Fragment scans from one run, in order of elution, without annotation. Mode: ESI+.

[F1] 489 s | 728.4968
SHORT, ≤ 5 %: [137.105 139.075 215.142 233.174 244.165 298.312 299.316 302.215 331.731 389.245 401.228 546.044 563.385 564.388 621.426 679.450 724.386 724.423 724.469 724.613 725.394 725.429 725.502 726.403]
MEDIUM, 5–20 %: [87.044 117.091 175.136 724.971 726.023 726.520]
TALL, > 20 %: [728.500]

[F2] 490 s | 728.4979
SHORT, ≤ 5 %: [101.097 157.117 215.144 233.174 244.163 273.183 298.313 302.141 302.207 302.701 360.249 389.258 425.306 445.275 447.294 476.329 503.322 505.355 506.362 561.362 563.391 621.422 679.462 717.505 718.017 725.361 726.390]
MEDIUM, 5–20 %: [115.075 117.090 175.133 186.128 724.965 725.475 726.018 726.519]
TALL, > 20 %: [728.499]

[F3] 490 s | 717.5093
MEDIUM, 5–20 %: [87.078 99.080 115.075 133.086 159.138 189.166 217.181 264.183 291.229 293.204 299.738 302.705 328.757 331.222 349.260 389.239 465.341 563.376 621.427 679.456 701.501]
TALL, > 20 %: [81.031 101.096 117.089 157.103 175.133 186.122 215.148 233.175 244.167 273.189 447.300 505.339 715.531]

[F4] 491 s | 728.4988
SHORT, ≤ 5 %: [81.031 99.083 175.130 186.124 215.145 233.173 244.163 255.156 273.188 302.207 309.229 313.195 331.216 371.243 447.297 448.291 503.317 505.332 563.375 621.425 680.465 685.445 688.430 718.011 724.470 724.965 725.385 725.475]
MEDIUM, 5–20 %: [117.090 717.517 726.025 726.526]
TALL, > 20 %: [728.499]

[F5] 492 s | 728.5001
SHORT, ≤ 5 %: [81.030 99.079 101.095 157.102 157.125 166.130 175.134 186.121 215.146 233.174 244.164 273.186 291.717 302.206 331.211 331.227 360.254 389.251 447.293 505.334 563.368 621.421 679.461 717.514 718.008 724.965 725.462 725.538]
MEDIUM, 5–20 %: [117.089 726.020 726.523]
TALL, > 20 %: [728.500]

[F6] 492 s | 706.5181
MEDIUM, 5–20 %: [87.044 99.077 101.098 118.093 157.122 166.128 176.137 244.159 287.150 289.163 291.214 295.017 320.234 366.136 425.302 577.266 595.282 652.351 702.462 702.959 703.521 704.539 706.527]
TALL, > 20 %: [108.086 115.075 117.090 137.106 175.131 204.150 233.175 262.197 365.134 651.331 703.434 703.643 704.641]

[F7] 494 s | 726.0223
MEDIUM, 5–20 %: [108.086 177.118 215.146 244.165 262.200 273.184 291.225 331.209 331.236 389.257 447.289 448.299 487.329 506.336 611.276 621.423 622.416 667.326 717.509 718.005 722.481 722.583 723.545 723.598]
TALL, > 20 %: [87.042 99.081 117.091 175.134 186.124 302.709 679.459 723.394 723.483 724.392 724.473 726.021]

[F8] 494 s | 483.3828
SHORT, ≤ 5 %: [81.071 95.072 109.103 111.043 127.045 130.076 133.087 135.025 135.083 135.119 148.127 149.098 151.147 156.076 156.990 161.096 169.089 173.115 191.185 259.143 303.193 311.300 329.245 342.087 351.096 382.414 467.393 474.736 480.348 481.219 481.785]
MEDIUM, 5–20 %: [195.136 480.555 481.551]
TALL, > 20 %: [481.363 483.379]

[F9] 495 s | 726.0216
MEDIUM, 5–20 %: [81.029 99.080 101.094 108.087 157.125 166.129 175.135 186.125 215.146 244.165 255.153 291.211 331.206 331.228 333.037 357.261 360.252 387.226 389.249 447.297 448.296 505.328 506.354 621.426 716.486 717.502 722.487]
TALL, > 20 %: [117.092 233.174 273.189 563.376 723.393 723.487 724.399 724.467 726.021]

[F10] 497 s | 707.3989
SHORT, ≤ 5 %: [87.043 99.079 108.085 115.077 137.109 157.121 166.129 173.115 176.143 179.034 195.150 204.153 224.168 262.197 287.035 297.025 315.033 333.038 337.104 338.110 414.276 575.291 613.363 614.359 651.337 653.346 703.469 704.463]
MEDIUM, 5–20 %: [117.093 175.133 233.174 291.217 366.142 705.473]
TALL, > 20 %: [365.140 707.398]

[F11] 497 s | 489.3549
SHORT, ≤ 5 %: [108.053 131.085 146.983 165.125 175.069 189.132 191.174 192.772 201.164 205.120 209.114 231.096 236.109 236.137 237.149 237.927 251.133 263.151 270.231 297.709 383.356 387.280 394.364 399.960 411.366 453.382 455.262 486.392 486.426 487.183 487.726]
MEDIUM, 5–20 %: [234.118 235.130 487.367]
TALL, > 20 %: [233.114 489.354]

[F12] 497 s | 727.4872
MEDIUM, 5–20 %: [87.042 101.097 115.053 115.076 117.090 118.091 137.106 159.139 185.120 186.130 214.121 233.183 244.104 273.186 310.232 329.182 389.252 415.294 433.257 447.292 505.332 533.311 545.372 621.431 622.419 677.446 723.487 724.391 725.017]
TALL, > 20 %: [175.131 337.105 338.103 724.477 724.960 725.486 727.487]

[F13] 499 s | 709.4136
SHORT, ≤ 5 %: [204.158 223.029 234.079 321.122 337.107 366.138 377.191 505.275 523.219 577.266 579.283 580.294 595.280 651.336 652.340 653.291 654.356 671.504 706.492 707.471]
MEDIUM, 5–20 %: [365.132 653.354]
TALL, > 20 %: [707.399 709.414]

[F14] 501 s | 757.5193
SHORT, ≤ 5 %: [81.031 87.043 115.075 175.133 186.124 215.143 233.182 235.160 244.167 273.185 281.172 302.206 331.234 365.136 389.256 445.239 447.304 487.345 505.338 621.411 679.467 737.492 746.525 747.035 755.460]
MEDIUM, 5–20 %: [117.091 755.042 755.544]
TALL, > 20 %: [757.519]

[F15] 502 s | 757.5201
SHORT, ≤ 5 %: [99.080 115.074 117.093 175.131 186.124 215.145 244.168 273.188 302.214 302.708 331.241 340.239 360.251 365.128 389.249 429.277 447.288 448.298 505.343 545.365 563.375 582.486 621.417 679.452 737.502 746.531 747.543 753.562 754.493 755.476]
MEDIUM, 5–20 %: [755.042 755.550]
TALL, > 20 %: [757.521]

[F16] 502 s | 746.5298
MEDIUM, 5–20 %: [81.030 87.046 101.095 115.075 118.095 133.085 157.125 176.136 197.112 270.708 291.216 299.724 302.206 313.199 349.264 360.749 389.255 407.303 546.372 563.385 679.463 737.504 743.513]
TALL, > 20 %: [99.080 117.091 175.134 186.125 215.146 233.177 244.169 273.189 331.230 447.293 505.333 744.855]

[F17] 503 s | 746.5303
MEDIUM, 5–20 %: [87.042 118.092 157.105 159.139 206.136 234.179 255.159 302.206 313.199 448.302 503.317 506.341 564.376 743.523]
TALL, > 20 %: [81.031 99.080 101.098 117.091 157.121 175.133 186.124 215.147 233.173 244.168 262.200 273.188 291.218 331.210 389.252 447.294 505.337 563.375 621.416 679.462 737.496 744.846]

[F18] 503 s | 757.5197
SHORT, ≤ 5 %: [99.081 101.095 117.091 157.104 175.131 186.124 206.132 215.145 233.175 244.164 273.188 302.211 302.711 313.200 331.228 365.139 389.252 418.294 447.292 447.809 448.296 505.335 506.338 563.380 621.418 679.452 680.462 737.517 746.529 747.037 747.521 754.517 754.565]
MEDIUM, 5–20 %: [755.044 755.546]
TALL, > 20 %: [757.521]

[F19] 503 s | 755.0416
MEDIUM, 5–20 %: [81.030 87.042 99.080 157.122 175.133 186.125 215.146 233.174 291.217 302.210 302.717 313.195 331.207 389.248 447.293 506.337 564.377 619.401 679.415 679.464 737.508 738.508 746.529 747.026 752.514 752.567 753.063 753.499]
TALL, > 20 %: [117.093 244.168 273.189 505.333 563.380 621.413 755.039]

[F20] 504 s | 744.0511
MEDIUM, 5–20 %: [81.030 99.080 118.093 157.104 157.116 206.142 251.189 291.220 302.711 331.219 371.242 448.292 503.311 506.333 564.386]
TALL, > 20 %: [101.096 108.088 115.075 117.092 175.133 186.124 215.144 233.174 244.165 255.156 273.186 302.210 389.250 447.290 505.337 563.379 621.417 679.456 737.497]

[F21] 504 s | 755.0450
MEDIUM, 5–20 %: [81.031 99.080 101.097 157.105 186.125 214.133 215.144 233.176 255.156 273.189 302.206 302.711 331.219 331.734 371.239 389.258 505.330 506.336 563.372 621.427 622.418 679.462 737.495 744.547 746.531 747.532 751.528 752.568 753.076 753.491 753.528]
TALL, > 20 %: [117.090 175.131 244.169 447.293 755.045]

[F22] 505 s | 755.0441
MEDIUM, 5–20 %: [99.081 115.075 157.114 186.124 233.176 291.214 313.194 331.224 506.332 622.423 680.458 737.506 744.071 747.034 747.543 751.521 752.420 752.508 753.493]
TALL, > 20 %: [117.091 175.132 215.146 244.166 273.186 302.204 331.733 389.245 447.294 505.338 563.378 621.418 679.466 746.523 755.042]

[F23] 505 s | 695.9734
MEDIUM, 5–20 %: [101.058 115.074 145.103 195.136 200.120 203.121 229.143 258.116 287.188 311.298 314.285 319.209 353.220 360.230 399.237 401.212 412.396 613.203 675.443 677.492 692.460 692.504 693.736 693.994]
TALL, > 20 %: [87.043 693.491 693.517 695.975]

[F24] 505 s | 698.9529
SHORT, ≤ 5 %: [115.074 149.063 185.113 424.364 487.326 631.404 695.395 695.495 696.215]
MEDIUM, 5–20 %: [81.030 200.118 203.130 229.145 258.159 675.467 695.543 696.545 696.902 696.986]
TALL, > 20 %: [87.044 695.981 696.464 698.955]

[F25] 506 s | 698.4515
SHORT, ≤ 5 %: [81.033 88.046 101.069 128.065 145.093 200.125 201.126 220.123 227.135 229.135 258.170 359.200 398.299 650.414 675.451 676.460 695.477 695.546 695.917 696.554 696.901]
MEDIUM, 5–20 %: [87.044 203.128 696.478]
TALL, > 20 %: [695.984 698.452]

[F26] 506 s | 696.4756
MEDIUM, 5–20 %: [88.033 88.051 175.133 187.154 190.995 203.127 207.085 233.174 258.127 258.172 316.212 399.232 411.376 443.304 445.289 507.402 521.392 591.383 641.037 675.455 675.954 684.959 693.999 694.516 694.533]
TALL, > 20 %: [87.044 693.514 696.471]

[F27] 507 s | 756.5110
SHORT, ≤ 5 %: [81.031 99.080 101.070 157.107 157.119 175.132 186.121 233.180 234.180 244.166 369.221 389.775 505.279 564.376 719.504 744.549]
MEDIUM, 5–20 %: [115.077 117.093 215.148 273.188 389.254 447.295 505.334 563.375 619.395 621.414 679.462 746.531 753.534 754.037 754.531]
TALL, > 20 %: [756.514]

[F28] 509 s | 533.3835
SHORT, ≤ 5 %: [91.057 107.069 129.072 147.041 151.093 159.142 175.112 194.058 195.988 198.074 201.129 201.161 211.134 221.103 223.127 233.049 245.078 247.092 249.104 275.172 276.160 282.297 307.121 310.267 317.144 374.246 397.694 407.319 464.327 485.362 517.434 530.441 531.233 531.309]
MEDIUM, 5–20 %: [531.374]
TALL, > 20 %: [533.383]

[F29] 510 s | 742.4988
SHORT, ≤ 5 %: [390.248 438.291 584.393]
MEDIUM, 5–20 %: [81.030 87.045 99.082 115.074 117.089 157.121 175.134 186.126 215.143 273.190 301.203 387.235 429.373 430.372 447.301 505.338 563.376 621.418 679.467 680.467 719.497 737.502 738.526 739.461 739.542 740.003 740.524]
TALL, > 20 %: [742.497]

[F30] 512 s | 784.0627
MEDIUM, 5–20 %: [81.030 99.079 215.149 231.214 233.176 243.212 244.165 261.251 273.185 278.247 331.225 371.242 389.257 424.378 447.295 563.378 570.520 589.543 621.412 622.415 751.599 776.058 780.538 781.496 782.081]
TALL, > 20 %: [117.091 175.134 260.237 505.338 588.537 606.546 750.592 780.456 781.582 784.063]

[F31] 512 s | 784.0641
MEDIUM, 5–20 %: [81.032 99.080 175.131 186.125 215.144 233.174 244.170 273.187 278.247 291.215 313.201 328.318 331.220 360.254 389.254 445.276 447.299 563.373 606.540 679.457 737.501 738.512 751.600 775.549 776.057 781.483 782.088]
TALL, > 20 %: [117.091 260.242 505.346 588.534 621.423 750.581 780.456 781.576 784.061]

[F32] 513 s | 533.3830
SHORT, ≤ 5 %: [100.079 101.078 110.101 117.084 135.083 143.081 147.082 174.067 175.074 186.123 194.124 195.772 197.113 203.128 224.154 234.147 262.254 265.184 266.124 275.127 279.160 299.083 333.330 373.283 385.297 504.707 515.392 522.828 525.826 530.337 530.882]
MEDIUM, 5–20 %: [531.320 531.393]
TALL, > 20 %: [533.382]

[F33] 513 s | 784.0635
MEDIUM, 5–20 %: [157.123 175.132 186.124 215.149 233.171 244.168 260.238 273.188 302.211 313.200 331.235 337.107 365.143 389.253 418.296 447.295 563.380 564.376 588.533 679.463 680.462 737.497 750.587 775.552 776.056 776.556 780.470 780.535 782.096]
TALL, > 20 %: [117.091 505.340 621.419 781.586 784.064]

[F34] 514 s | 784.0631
MEDIUM, 5–20 %: [87.046 99.080 101.095 215.144 233.175 243.209 244.166 260.242 273.187 302.208 313.198 331.229 371.244 389.254 506.340 570.529 588.532 622.422 738.505 750.590 775.550 776.052 780.456 781.467 781.529 782.092]
TALL, > 20 %: [117.090 175.133 447.293 505.335 563.378 621.418 679.457 737.504 781.583 784.062]

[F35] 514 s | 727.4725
SHORT, ≤ 5 %: [81.032 101.096 108.085 139.110 145.085 186.128 200.120 203.127 204.152 224.169 229.141 273.193 365.144 399.236 407.301 483.348 487.325 621.417 649.417 675.457 675.966 705.461 723.536 724.487 724.550]
MEDIUM, 5–20 %: [87.044 99.078 117.091 157.122 166.127 175.135 233.171 704.466]
TALL, > 20 %: [724.993 725.497 727.473]

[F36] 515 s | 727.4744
SHORT, ≤ 5 %: [97.066 166.127 195.144 200.108 215.153 229.143 244.163 253.851 255.150 273.192 291.213 309.229 317.894 401.227 417.244 475.293 696.510 704.970 705.467 725.381 725.607]
MEDIUM, 5–20 %: [81.031 99.078 108.087 117.090 137.105 175.134 203.128 233.172 704.467 724.479]
TALL, > 20 %: [87.044 724.993 725.496 727.473]

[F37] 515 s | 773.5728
MEDIUM, 5–20 %: [87.043 159.137 206.137 274.191 291.216 313.201 445.272 503.317 506.338 561.364 564.384 622.422 771.972]
TALL, > 20 %: [81.031 99.080 101.095 115.075 117.091 157.121 175.134 184.075 186.123 215.147 233.176 244.166 273.188 302.208 331.224 360.251 389.253 447.290 505.335 563.379 621.421 679.460 737.501]

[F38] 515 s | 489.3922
SHORT, ≤ 5 %: [95.083 109.099 122.104 127.077 143.110 153.081 161.058 162.137 165.053 167.085 181.010 198.910 208.108 213.127 234.160 242.844 250.157 303.276 307.936 319.154 326.754 368.943 431.276 446.149 472.437 473.437 486.385 486.835 487.441]
MEDIUM, 5–20 %: [101.072 109.063 228.288 233.106 233.173]
TALL, > 20 %: [487.351 489.391]

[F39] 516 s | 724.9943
MEDIUM, 5–20 %: [81.030 99.079 101.072 115.079 137.106 145.088 151.113 155.106 157.124 200.123 261.153 287.183 291.219 349.264 406.335 679.462 685.425 705.485 721.484 721.543 722.433 722.579 723.023 723.386]
TALL, > 20 %: [87.044 108.088 117.091 175.134 203.127 233.174 722.517 723.476 724.998]

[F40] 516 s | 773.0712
MEDIUM, 5–20 %: [87.045 185.117 331.731 503.319 561.362 564.379 677.447 735.478 771.470]
TALL, > 20 %: [81.031 99.080 101.096 115.075 117.090 157.123 159.138 175.133 184.072 186.125 215.145 233.176 244.167 273.188 291.216 302.207 331.223 389.252 447.293 505.332 563.382 619.399 621.416 679.460 680.467 737.503 771.521]

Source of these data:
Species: Homo sapiens
Acquired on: maXis
Material: feces
Dataset: Danone fermentation study
